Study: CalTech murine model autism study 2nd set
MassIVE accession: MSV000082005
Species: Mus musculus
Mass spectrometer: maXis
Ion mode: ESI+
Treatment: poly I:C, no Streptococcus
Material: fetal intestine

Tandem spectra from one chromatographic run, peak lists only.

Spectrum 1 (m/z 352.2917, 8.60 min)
124.9997/10, 184.0735/98,
185.0770/11, 239.2381/7,
264.2701/100, 265.2688/7,
322.2652/7, 343.1456/9,
343.2851/35, 343.7850/15

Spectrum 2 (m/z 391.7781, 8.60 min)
81.0682/10, 162.9460/11,
258.0440/13, 362.2587/37,
362.7719/15, 371.2674/71,
371.7615/16, 372.2718/15,
380.2719/100, 389.2660/17

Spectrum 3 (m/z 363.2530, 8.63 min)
226.9545/11, 267.1227/10,
277.0211/7, 305.0430/9,
316.0927/17, 339.9246/9,
342.7520/9, 345.2468/11,
361.1710/32, 363.2509/100

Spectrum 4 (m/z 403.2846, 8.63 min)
123.1150/31, 184.0721/94,
185.0970/25, 371.2632/53,
385.2720/24, 389.2349/55,
389.2595/78, 390.2538/61,
401.2692/62, 403.2852/100

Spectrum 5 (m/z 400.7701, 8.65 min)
184.0744/95, 273.0181/55,
371.7542/64, 375.9290/61,
379.2499/100, 379.7558/90,
389.2615/99, 389.7627/58,
390.2527/58, 391.2551/65

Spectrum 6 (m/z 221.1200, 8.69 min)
81.0678/8, 91.0558/15,
112.9903/16, 143.0830/8,
149.0074/15, 155.9333/10,
161.1351/8, 167.0245/16,
175.0882/12, 221.1189/100

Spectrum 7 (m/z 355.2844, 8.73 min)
184.0756/15, 224.1741/14,
238.7531/15, 245.2233/17,
263.2434/24, 264.2682/55,
265.2641/15, 331.3030/29,
337.2822/21, 355.2852/100

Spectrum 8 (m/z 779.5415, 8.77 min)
184.0748/16, 343.1947/3,
398.2570/10, 398.7634/4,
401.2666/100, 402.2708/25,
403.2729/2, 587.3905/5,
587.9036/5

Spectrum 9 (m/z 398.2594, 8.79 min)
105.0713/4, 131.0024/8,
149.0125/10, 181.1062/8,
209.1186/23, 287.2373/9,
343.1949/18, 361.2062/10,
379.2858/8, 398.2581/100

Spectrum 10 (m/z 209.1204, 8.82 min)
105.0688/5, 131.0010/11,
131.0869/6, 149.0105/14,
167.0216/6, 172.0986/6,
181.1087/22, 190.0371/5,
200.1159/7, 209.1214/100

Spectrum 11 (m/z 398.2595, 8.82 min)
149.0126/18, 181.1101/15,
184.0782/13, 209.1174/29,
343.2008/13, 344.1966/13,
361.2054/13, 379.2858/14,
389.2593/12, 398.2574/100

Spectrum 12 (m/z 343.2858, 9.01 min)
95.0881/13, 184.0766/100,
192.9698/12, 199.0267/12,
221.2294/12, 256.2630/15,
264.2686/55, 282.2693/12,
323.1647/13, 341.2386/25

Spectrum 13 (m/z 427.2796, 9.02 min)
86.0924/7, 150.1578/8,
226.9243/7, 252.9937/8,
270.2805/8, 298.8689/7,
307.1950/7, 381.2422/8,
425.3888/13, 427.2805/100

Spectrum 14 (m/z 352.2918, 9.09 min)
86.0979/8, 95.0856/4,
184.0742/100, 239.2373/6,
256.2677/4, 264.2699/57,
265.2773/6, 343.2260/5,
343.2887/18, 343.7908/6

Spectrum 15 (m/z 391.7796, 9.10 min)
180.9580/10, 216.9846/12,
264.2674/16, 362.2609/20,
371.2677/100, 371.4114/9,
371.7733/14, 373.7239/8,
373.9511/8, 380.2722/47

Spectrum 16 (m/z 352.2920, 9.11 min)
86.0970/7, 124.9974/4,
184.0741/100, 185.0758/5,
256.2664/9, 264.2701/72,
265.2719/14, 343.2882/25,
343.7870/13, 344.2906/5

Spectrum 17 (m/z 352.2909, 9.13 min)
124.9987/7, 125.1332/5,
184.0745/91, 256.2607/6,
264.2684/100, 265.2733/21,
284.9409/4, 289.8718/6,
343.2909/35, 343.7907/18

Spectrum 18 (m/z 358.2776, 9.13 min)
80.9458/10, 90.0352/10,
190.9620/10, 254.2909/25,
266.2793/10, 312.2682/13,
331.1055/10, 338.3386/20,
356.3135/12, 358.2762/100

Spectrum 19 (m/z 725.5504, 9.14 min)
184.0719/72, 274.0911/20,
361.2739/48, 364.2618/31,
542.4861/28, 583.5135/15,
666.4795/40, 667.4913/16,
722.5610/18, 725.5558/100

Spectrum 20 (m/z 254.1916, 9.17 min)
121.0982/6, 153.1656/4,
162.1306/14, 177.1594/7,
191.9974/4, 213.2064/4,
219.2147/7, 237.2201/17,
239.2475/4, 254.1904/100

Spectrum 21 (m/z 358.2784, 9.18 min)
111.1300/18, 119.0679/15,
216.0629/16, 254.2836/28,
278.9092/18, 333.2964/25,
338.3449/38, 339.3443/22,
356.3495/27, 358.2797/100

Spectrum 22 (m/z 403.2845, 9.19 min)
176.9855/6, 184.0735/18,
239.2439/6, 298.2598/6,
371.7514/7, 372.2466/10,
381.2508/7, 389.2675/14,
401.2882/14, 403.2828/100

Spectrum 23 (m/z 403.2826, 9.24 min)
184.0757/42, 371.2588/27,
372.7730/33, 381.2409/23,
389.2519/38, 389.7517/32,
390.2579/22, 398.1528/21,
401.2894/23, 403.2776/100

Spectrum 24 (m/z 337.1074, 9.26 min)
176.9008/12, 203.1793/11,
231.0138/16, 248.8516/12,
271.9825/12, 310.8483/17,
311.1882/13, 329.1913/27,
335.0785/11, 337.1031/100

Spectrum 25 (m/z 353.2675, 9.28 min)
184.0732/98, 185.0803/7,
264.2680/66, 265.2740/13,
331.3079/7, 343.2908/25,
343.7889/10, 350.7665/5,
351.2265/15, 353.2691/100

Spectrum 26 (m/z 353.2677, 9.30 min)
125.0014/4, 184.0743/51,
256.2617/3, 264.2687/25,
265.2678/5, 343.2878/12,
343.7917/3, 344.2857/3,
351.2301/46, 353.2679/100

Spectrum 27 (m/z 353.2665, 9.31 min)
86.0976/5, 117.0681/3,
172.9055/4, 184.0751/32,
264.2695/27, 265.2729/7,
313.3047/3, 343.2884/15,
351.2299/100, 353.2680/69

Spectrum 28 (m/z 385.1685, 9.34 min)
131.0024/27, 140.9846/47,
156.9998/24, 177.9981/24,
189.0081/30, 215.0221/37,
227.0157/24, 237.0422/33,
383.1649/57, 385.1696/100

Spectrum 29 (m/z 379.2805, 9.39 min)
185.9838/11, 195.1184/15,
209.0182/16, 227.0108/17,
271.2385/13, 320.2058/14,
336.3937/14, 343.1921/14,
377.3213/23, 379.2793/100

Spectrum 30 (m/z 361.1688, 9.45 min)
140.9857/24, 143.0045/29,
174.9942/24, 193.0272/27,
207.0223/24, 211.0261/21,
229.0370/34, 265.0532/20,
359.1676/64, 361.1702/100

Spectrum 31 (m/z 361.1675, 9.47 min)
140.9859/42, 167.0018/20,
174.9875/23, 177.0214/26,
187.0024/22, 229.0382/62,
243.0478/29, 263.0580/28,
359.1630/50, 361.1688/100

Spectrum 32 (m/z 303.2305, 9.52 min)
91.0531/8, 119.0874/9,
127.0739/10, 131.0923/9,
158.9974/10, 161.1335/8,
169.0337/8, 171.1134/8,
287.2554/8, 303.2283/100

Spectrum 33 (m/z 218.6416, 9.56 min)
121.1070/8, 131.0018/26,
135.1172/8, 136.1193/7,
149.0122/21, 153.1292/7,
166.0400/7, 167.0209/25,
198.1327/11, 207.1322/100

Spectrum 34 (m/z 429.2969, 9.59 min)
111.0807/3, 321.2228/4,
336.9556/3, 355.2018/4,
370.7755/3, 413.3113/3,
423.3196/4, 427.2676/3,
427.3068/32, 429.2965/100

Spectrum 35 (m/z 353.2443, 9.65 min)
125.0018/14, 184.0736/100,
185.0781/16, 264.2677/55,
265.2754/18, 266.2875/9,
331.3030/20, 343.2869/32,
343.7893/15, 353.2466/42

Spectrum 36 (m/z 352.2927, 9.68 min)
117.0737/9, 124.9996/13,
143.0100/7, 184.0748/100,
185.0858/12, 264.2715/52,
265.2701/20, 343.2901/19,
343.7953/24, 350.3065/20

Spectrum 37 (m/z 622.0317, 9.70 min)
250.7634/5, 290.9342/5,
331.9600/5, 393.9709/9,
413.9783/5, 540.0096/7,
563.3834/6, 619.3688/12,
620.3797/8, 622.0311/100

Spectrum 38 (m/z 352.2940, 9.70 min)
86.0979/10, 125.0011/19,
184.0756/100, 264.2663/64,
265.2708/17, 331.3151/10,
343.2680/9, 343.3001/10,
343.7819/19, 344.2870/9

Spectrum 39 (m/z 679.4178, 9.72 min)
140.0657/2, 184.0736/69,
185.0756/5, 267.1186/2,
312.2630/3, 336.8890/3,
428.2680/2, 520.5113/2,
677.4052/5, 679.4182/100

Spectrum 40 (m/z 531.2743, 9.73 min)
119.0850/100, 120.0874/15,
121.0941/9, 134.9910/8,
263.1243/11, 307.1196/10,
397.2067/9, 412.7989/11,
426.8495/9, 531.2695/24

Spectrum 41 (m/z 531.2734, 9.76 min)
119.0857/100, 184.0770/15,
263.1275/25, 264.2754/22,
359.9989/14, 390.7243/15,
394.7480/16, 397.1960/17,
418.6815/12, 531.2725/31

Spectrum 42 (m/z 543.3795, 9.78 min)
149.0563/18, 149.0744/33,
261.1268/14, 294.2791/42,
295.2794/15, 336.2919/21,
413.3167/100, 414.3114/24,
525.3804/47, 543.3826/23

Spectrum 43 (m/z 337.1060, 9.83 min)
186.9917/9, 199.0799/6,
202.9091/6, 211.0824/7,
235.2080/11, 264.8960/7,
279.1111/6, 279.1672/10,
335.2189/7, 337.1064/100

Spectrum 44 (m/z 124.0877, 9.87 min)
83.0591/13, 116.9707/7,
124.0856/100

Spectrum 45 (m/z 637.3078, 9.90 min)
147.1083/6, 239.0521/4,
337.0220/41, 393.0849/16,
525.1839/26, 581.2440/65,
582.1976/8, 582.2537/13,
583.2552/5, 637.3044/100

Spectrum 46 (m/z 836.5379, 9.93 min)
184.0739/100, 575.5039/12,
576.5136/10, 577.5158/16,
649.5278/10, 651.5377/41,
652.5424/21, 653.5438/16,
834.5964/37, 836.5348/13

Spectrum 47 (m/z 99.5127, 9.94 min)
88.0052/34, 97.0085/100,
98.0057/41

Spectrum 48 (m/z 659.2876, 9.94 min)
83.0473/8, 184.0727/10,
268.2827/6, 274.0881/9,
450.6906/7, 546.2082/8,
581.9636/7, 639.3109/15,
657.2415/11, 659.2849/100

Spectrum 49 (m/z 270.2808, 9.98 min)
85.1010/11, 151.0987/8,
185.0051/8, 229.1454/9,
236.0297/8, 247.0178/7,
270.2817/100

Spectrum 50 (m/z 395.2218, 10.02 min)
167.0378/44, 173.0091/44,
174.9891/46, 189.0041/50,
331.1793/61, 349.1939/55,
367.2000/100, 369.2016/57,
372.2032/100, 395.2203/56

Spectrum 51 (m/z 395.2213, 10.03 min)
174.9894/20, 191.0218/22,
331.1785/56, 349.1891/38,
351.1871/21, 367.2026/100,
372.2065/81, 373.2075/29,
374.2025/35, 393.2914/18

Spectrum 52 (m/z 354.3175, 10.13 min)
147.0826/12, 184.0731/100,
185.0758/13, 239.2377/13,
256.2688/14, 264.2683/54,
265.2772/28, 331.3032/51,
343.2861/29, 354.3193/53

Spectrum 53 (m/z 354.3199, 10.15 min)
95.0169/27, 184.0749/100,
264.2706/53, 265.2746/14,
308.9049/10, 313.2938/9,
323.2648/11, 331.3032/25,
343.2892/10, 354.3206/60

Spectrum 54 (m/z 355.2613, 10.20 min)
89.0273/6, 117.0726/11,
149.1004/8, 153.1566/6,
201.0566/6, 211.1212/8,
253.1934/6, 261.2231/6,
331.3116/26, 355.2638/100

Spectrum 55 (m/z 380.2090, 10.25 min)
140.9839/12, 168.0465/13,
174.9889/30, 189.0067/24,
199.0290/13, 203.0268/26,
335.1428/13, 339.1837/44,
357.1944/100, 359.1929/35

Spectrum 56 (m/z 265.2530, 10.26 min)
79.0608/16, 81.0705/9,
99.0773/9, 125.1310/10,
135.1203/9, 140.0030/12,
184.9472/10, 205.0803/10,
238.9038/11, 265.2556/100

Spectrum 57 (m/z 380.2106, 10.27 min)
140.9901/16, 174.9906/39,
189.0034/14, 191.0055/14,
199.0246/13, 217.0413/22,
223.0989/15, 339.1808/23,
357.1928/100, 359.1879/27

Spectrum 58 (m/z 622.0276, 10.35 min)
184.0692/5, 203.1828/5,
267.0564/7, 320.2347/5,
382.3216/7, 540.0109/10,
555.6711/6, 619.3704/7,
620.5104/5, 622.0297/100

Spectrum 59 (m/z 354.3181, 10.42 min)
103.0589/6, 131.0925/6,
184.0746/100, 197.1792/6,
239.2392/8, 264.2697/19,
265.2732/7, 322.2570/13,
331.3008/14, 354.3228/13

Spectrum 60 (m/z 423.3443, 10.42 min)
173.0160/5, 184.0753/5,
200.0151/5, 223.0269/4,
332.2182/5, 350.7906/5,
363.1994/5, 385.8307/7,
391.2670/6, 423.3471/100
